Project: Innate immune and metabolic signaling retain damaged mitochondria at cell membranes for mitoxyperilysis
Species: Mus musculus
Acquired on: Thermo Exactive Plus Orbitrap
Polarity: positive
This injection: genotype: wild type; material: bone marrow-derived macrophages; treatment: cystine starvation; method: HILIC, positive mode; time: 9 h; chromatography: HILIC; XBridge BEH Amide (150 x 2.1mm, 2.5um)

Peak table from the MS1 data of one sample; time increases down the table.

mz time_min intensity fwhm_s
299.148 5.27 2.6e7 9
240.180 5.27 2.6e7 7
135.080 5.27 2.4e7 9
165.076 5.27 1.9e7 9
217.104 5.27 1.7e7 7
284.206 5.27 1.4e7 9
208.180 5.27 1.0e7 112
627.533 5.27 8.7e6 9
328.232 5.27 8.6e6 9
300.201 5.27 7.3e6 13
208.190 5.27 5.5e6 20
133.086 5.27 4.3e6 9
129.054 5.27 4.0e6 9
372.258 5.27 3.8e6 9
625.517 5.27 3.8e6 9
344.227 5.30 7.5e6 7
786.597 5.30 5.7e6 11
760.582 5.34 9.8e6 11
758.566 5.34 5.6e6 14
151.096 5.38 1.5e7 9
732.551 5.38 1.1e7 14
173.078 5.38 1.0e7 9
123.055 5.42 5.9e8 11
185.115 5.42 1.5e7 29
124.052 5.42 5.3e6 11
85.076 5.57 5.0e6 36
156.138 5.76 4.7e8 16
163.098 5.91 6.8e6 103
84.056 6.03 5.6e6 14
60.045 6.07 4.4e6 43
167.093 6.18 7.3e6 30
176.105 6.18 3.5e6 32
149.082 6.22 4.9e6 32
67.029 6.22 4.0e6 14
187.144 6.52 1.1e8 16
83.060 6.60 8.6e6 32
140.082 6.60 4.3e6 55
101.034 6.60 4.2e6 30
124.087 6.64 1.5e8 30
123.079 6.64 1.1e8 25
82.052 6.64 8.3e7 25
167.093 6.71 6.4e6 30
84.056 6.71 5.9e6 23
149.082 6.71 5.5e6 25
176.105 6.71 3.7e6 18
179.092 6.71 3.5e6 32
139.074 6.75 4.3e6 28
271.262 7.06 2.0e7 18
167.093 7.06 9.8e6 16
297.278 7.06 5.2e6 18
125.082 7.06 3.4e6 12
81.045 7.14 3.3e7 12
85.040 7.14 2.8e7 9
98.071 7.14 8.4e6 12
99.055 7.14 8.1e6 14
84.056 7.14 6.8e6 9
149.082 7.14 5.3e6 16
100.063 7.14 4.9e6 9
67.029 7.14 4.7e6 16
83.056 7.14 3.9e6 18
187.144 7.68 2.0e7 37
126.128 7.68 8.5e6 519
154.159 7.75 4.0e6 278
165.138 7.86 5.4e6 92
195.123 7.90 5.2e6 30
145.170 8.25 3.9e6 103
298.096 8.84 2.5e7 19
165.139 9.00 4.1e6 38
160.043 9.27 2.9e7 12
380.163 9.27 2.5e7 12
335.105 9.27 2.1e7 12
176.070 9.27 1.3e7 12
357.087 9.27 5.2e6 14
127.050 9.27 3.8e6 17
150.055 9.31 4.3e6 43
168.065 9.35 6.5e6 45
185.115 9.43 3.0e7 55
165.138 9.43 3.7e6 21
281.095 9.67 6.1e6 12
339.288 9.67 3.8e6 12
165.139 9.71 4.1e6 29
760.582 9.95 3.9e6 12
80.948 10.11 6.5e6 76
415.211 10.19 3.2e7 7
165.138 10.19 6.2e6 45
488.300 10.19 6.0e6 7
185.165 10.19 4.1e6 10
703.572 10.35 1.0e8 12
415.211 10.35 1.2e7 10
725.554 10.35 1.0e7 12
488.300 10.35 1.0e7 10
460.269 10.35 8.2e6 10
473.264 10.35 5.9e6 10
432.237 10.35 5.1e6 10
184.073 10.35 4.1e6 12
426.357 10.39 7.2e6 10
689.557 10.39 4.2e6 12
675.541 10.43 7.8e6 9
400.341 10.50 1.8e7 10
170.081 10.54 2.5e7 52
